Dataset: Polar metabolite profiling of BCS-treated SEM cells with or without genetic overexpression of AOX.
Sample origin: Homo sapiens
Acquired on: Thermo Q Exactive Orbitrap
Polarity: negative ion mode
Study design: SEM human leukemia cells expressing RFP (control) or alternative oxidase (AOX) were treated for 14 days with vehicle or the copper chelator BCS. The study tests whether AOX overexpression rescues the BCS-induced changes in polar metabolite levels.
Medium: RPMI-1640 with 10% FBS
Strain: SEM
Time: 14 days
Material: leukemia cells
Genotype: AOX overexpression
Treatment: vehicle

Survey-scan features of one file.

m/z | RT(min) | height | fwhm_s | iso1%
125.995 | 12.35 | 5.0e5 | 15 | -
138.986 | 12.35 | 4.8e5 | 18 | -
108.992 | 12.35 | 4.6e5 | 15 | -
171.103 | 12.35 | 4.1e5 | 519 | -
154.994 | 12.35 | 2.8e5 | 12 | -
125.007 | 12.35 | 1.9e5 | 12 | -
96.004 | 12.35 | 1.6e5 | 14 | -
702.944 | 12.35 | 1.4e5 | 6 | -
297.083 | 12.35 | 1.4e5 | 8 | -
170.995 | 12.35 | 1.1e5 | 17 | -
434.935 | 12.35 | 1.1e5 | 8 | -
229.976 | 12.35 | 9.9e4 | 5 | -
275.964 | 12.35 | 9.0e4 | 12 | -
154.996 | 12.38 | 4.5e5 | 14 | -
458.902 | 12.38 | 3.4e5 | 23 | -
198.009 | 12.38 | 2.3e5 | 11 | -
381.048 | 12.38 | 1.9e5 | 9 | -
198.018 | 12.38 | 1.7e5 | 8 | -
142.998 | 12.38 | 1.6e5 | 15 | -
135.945 | 12.38 | 1.3e5 | 6 | -
109.999 | 12.38 | 1.1e5 | 12 | -
241.145 | 12.38 | 8.9e4 | 5 | -
392.903 | 12.38 | 7.5e4 | 5 | -
408.046 | 12.38 | 7.2e4 | 5 | -
506.991 | 12.38 | 6.7e4 | 5 | -
197.913 | 12.40 | 1.0e6 | 17 | -
198.002 | 12.40 | 7.2e5 | 9 | -
198.000 | 12.40 | 7.2e5 | 17 | -
219.968 | 12.40 | 5.7e5 | 23 | -
154.002 | 12.40 | 3.8e5 | 15 | -
214.985 | 12.40 | 1.7e5 | 18 | -
177.029 | 12.40 | 1.5e5 | 8 | -
94.995 | 12.40 | 1.5e5 | 8 | -
96.960 | 12.40 | 1.0e5 | 8 | -
116.035 | 12.40 | 9.2e4 | 327 | -
155.071 | 12.40 | 7.4e4 | 328 | -
313.078 | 12.40 | 7.4e4 | 5 | -
258.921 | 12.40 | 7.3e4 | 5 | -
489.967 | 12.40 | 6.8e4 | 5 | -
623.912 | 12.40 | 5.8e4 | 5 | -
212.002 | 12.43 | 8.4e5 | 20 | -
226.018 | 12.43 | 7.0e5 | 16 | 9
112.988 | 12.43 | 3.4e5 | 23 | -
364.991 | 12.43 | 2.7e5 | 3 | 28
197.954 | 12.43 | 2.3e5 | 9 | -
229.959 | 12.43 | 2.1e5 | 17 | -
152.997 | 12.43 | 1.8e5 | 18 | -
249.171 | 12.43 | 1.3e5 | 5 | -
173.082 | 12.43 | 1.3e5 | 328 | -
185.118 | 12.43 | 1.2e5 | 333 | -
251.971 | 12.43 | 9.4e4 | 5 | -
133.014 | 12.43 | 7.1e4 | 121 | -
257.981 | 12.43 | 6.5e4 | 8 | -
220.971 | 12.43 | 6.1e4 | 5 | -
433.027 | 12.43 | 5.9e4 | 5 | -
359.025 | 12.43 | 5.7e4 | 14 | -
278.999 | 12.43 | 5.7e4 | 8 | -
500.972 | 12.43 | 5.4e4 | 5 | -
304.078 | 12.45 | 1.3e5 | 10 | -
80.965 | 12.45 | 5.5e5 | 141 | -
98.967 | 12.45 | 1.3e5 | 23 | -
161.046 | 12.45 | 9.5e4 | 328 | -
402.011 | 12.45 | 8.2e4 | 13 | -
263.475 | 12.45 | 7.6e4 | 5 | -
276.983 | 12.45 | 7.2e4 | 10 | -
369.000 | 12.45 | 7.2e4 | 5 | -
111.020 | 12.45 | 6.7e4 | 325 | -
103.040 | 12.45 | 6.4e4 | 322 | -
354.960 | 12.45 | 6.4e4 | 8 | -
111.045 | 12.45 | 6.1e4 | 326 | -
224.028 | 12.45 | 5.8e4 | 5 | -
349.041 | 12.48 | 1.3e5 | 11 | 5
201.113 | 12.48 | 9.3e4 | 325 | -
236.997 | 12.48 | 7.7e4 | 5 | -
220.147 | 12.48 | 7.7e4 | 6 | -
269.212 | 12.48 | 7.2e4 | 53 | -
286.068 | 12.48 | 5.6e4 | 8 | -
234.158 | 12.48 | 5.6e4 | 8 | -
166.054 | 12.50 | 2.1e5 | 327 | -
351.057 | 12.50 | 1.0e5 | 10 | -
96.977 | 12.50 | 9.3e4 | 326 | -
294.179 | 12.50 | 8.6e4 | 31 | -
259.961 | 12.50 | 8.2e4 | 14 | -
161.036 | 12.50 | 7.0e4 | 183 | -
228.205 | 12.50 | 5.6e4 | 6 | -
319.031 | 12.53 | 2.0e5 | 11 | -
159.066 | 12.53 | 9.6e4 | 331 | -
171.066 | 12.56 | 1.8e5 | 343 | -
113.061 | 12.56 | 7.2e4 | 329 | -
213.150 | 12.56 | 6.2e4 | 320 | -
211.134 | 12.56 | 5.6e4 | 320 | -
187.061 | 12.56 | 5.6e4 | 320 | -
339.057 | 12.58 | 6.5e4 | 11 | -
166.040 | 12.58 | 9.0e4 | 322 | -
461.057 | 12.58 | 8.1e4 | 14 | -
99.045 | 12.58 | 7.0e4 | 320 | -
163.113 | 12.58 | 6.7e4 | 320 | -
159.103 | 12.58 | 6.1e4 | 322 | -
225.150 | 12.58 | 5.5e4 | 8 | -
163.062 | 12.61 | 1.0e5 | 322 | -
177.029 | 12.61 | 1.0e5 | 70 | -
183.103 | 12.61 | 9.6e4 | 325 | -
93.019 | 12.61 | 8.6e4 | 138 | -
152.035 | 12.61 | 7.7e4 | 328 | -
199.134 | 12.61 | 6.8e4 | 320 | -
92.025 | 12.61 | 5.9e4 | 214 | -
143.035 | 12.61 | 5.7e4 | 322 | -
175.017 | 12.61 | 5.4e4 | 9 | -
175.032 | 12.61 | 5.4e4 | 14 | -
121.029 | 12.63 | 9.2e5 | 43 | 7
115.076 | 12.63 | 8.8e5 | 176 | -
116.983 | 12.63 | 4.3e5 | 8 | -
150.002 | 12.63 | 1.3e5 | 331 | -
205.160 | 12.63 | 1.2e5 | 335 | -
213.186 | 12.63 | 1.1e5 | 322 | -
177.092 | 12.63 | 9.2e4 | 323 | -
93.001 | 12.63 | 8.9e4 | 328 | -
141.092 | 12.63 | 7.2e4 | 323 | -
200.174 | 12.63 | 7.1e4 | 325 | -
167.038 | 12.63 | 5.3e4 | 12 | -
422.088 | 12.66 | 7.0e4 | 10 | 13
80.965 | 12.76 | 4.8e5 | 16 | -
427.054 | 12.78 | 5.6e4 | 17 | -
116.983 | 12.79 | 8.1e5 | 17 | -
198.004 | 12.79 | 6.1e5 | 53 | -
169.015 | 12.79 | 7.6e4 | 19 | -
88.988 | 12.79 | 5.2e4 | 82 | -
392.047 | 12.81 | 2.5e5 | 17 | 17
172.025 | 12.81 | 5.0e5 | 20 | -
337.041 | 12.81 | 8.2e4 | 11 | 15
97.029 | 12.81 | 7.8e4 | 29 | -
125.024 | 12.84 | 2.8e5 | 25 | -
173.118 | 12.84 | 5.9e4 | 323 | -
199.008 | 12.87 | 5.7e4 | 64 | -
312.036 | 12.89 | 8.1e4 | 14 | 21
499.849 | 12.89 | 7.0e4 | 16 | -
239.871 | 12.94 | 3.6e5 | 32 | -
579.028 | 12.97 | 1.5e5 | 11 | -
164.895 | 12.97 | 1.3e5 | 31 | -
421.872 | 12.97 | 7.7e4 | 17 | -
350.045 | 12.97 | 5.6e4 | 17 | -
414.888 | 12.97 | 5.5e4 | 23 | -
349.042 | 12.99 | 3.5e5 | 16 | -
157.051 | 12.99 | 1.0e5 | 328 | -
522.986 | 12.99 | 7.4e4 | 13 | -
317.849 | 12.99 | 6.5e4 | 30 | -
271.473 | 13.01 | 9.0e4 | 17 | 21
240.871 | 13.02 | 9.6e5 | 32 | -
521.983 | 13.02 | 5.2e5 | 20 | -
543.952 | 13.02 | 3.3e5 | 20 | 28
160.893 | 13.02 | 2.5e5 | 36 | -
161.894 | 13.02 | 1.3e5 | 37 | -
318.848 | 13.02 | 1.3e5 | 31 | -
316.848 | 13.02 | 9.5e4 | 33 | -
314.847 | 13.02 | 5.2e4 | 23 | -
565.936 | 13.04 | 5.3e4 | 18 | 26
238.870 | 13.05 | 6.8e5 | 31 | -
237.871 | 13.05 | 6.3e5 | 32 | -
162.893 | 13.05 | 3.2e5 | 39 | -
159.894 | 13.05 | 2.2e5 | 34 | -
156.895 | 13.05 | 2.1e5 | 39 | -
234.872 | 13.07 | 5.4e5 | 34 | -
189.004 | 13.07 | 9.4e5 | 12 | -
236.870 | 13.07 | 3.7e5 | 30 | -
242.873 | 13.07 | 3.6e5 | 31 | -
158.893 | 13.07 | 1.2e5 | 36 | -
312.849 | 13.07 | 6.6e4 | 34 | -
315.849 | 13.10 | 9.6e4 | 30 | -
190.008 | 13.10 | 6.4e4 | 12 | -
347.026 | 13.12 | 2.6e5 | 13 | 15
208.976 | 13.12 | 5.4e4 | 9 | -
153.092 | 13.18 | 5.4e4 | 320 | -
112.988 | 13.20 | 2.1e5 | 14 | -
80.965 | 13.28 | 3.7e5 | 16 | -
136.965 | 13.28 | 7.4e4 | 20 | -
215.997 | 13.31 | 9.7e4 | 14 | -
127.004 | 13.43 | 4.4e5 | 29 | 5
112.988 | 13.49 | 2.3e5 | 14 | -
232.925 | 13.49 | 6.8e4 | 31 | -
231.948 | 13.51 | 1.1e5 | 14 | -
198.954 | 13.54 | 7.0e4 | 278 | -
153.112 | 13.56 | 1.3e5 | 22 | -
367.052 | 13.59 | 9.6e4 | 43 | -
199.098 | 13.62 | 8.9e4 | 329 | -
110.025 | 13.64 | 3.6e5 | 264 | -
358.009 | 13.64 | 6.3e4 | 9 | -
167.038 | 13.64 | 5.9e4 | 29 | -
342.045 | 13.66 | 8.2e5 | 12 | 12
240.051 | 13.66 | 8.0e5 | 9 | 12
663.116 | 13.66 | 2.7e5 | 8 | 25
424.036 | 13.66 | 1.9e5 | 9 | 15
502.013 | 13.66 | 1.4e5 | 9 | -
685.100 | 13.66 | 1.2e5 | 9 | 31
284.041 | 13.66 | 7.4e4 | 9 | -
216.051 | 13.67 | 2.4e5 | 11 | -
159.528 | 13.67 | 1.8e5 | 12 | -
444.943 | 13.67 | 1.3e5 | 12 | -
146.046 | 13.67 | 8.4e4 | 15 | -
443.941 | 13.67 | 8.2e4 | 10 | -
386.009 | 13.67 | 6.8e4 | 14 | -
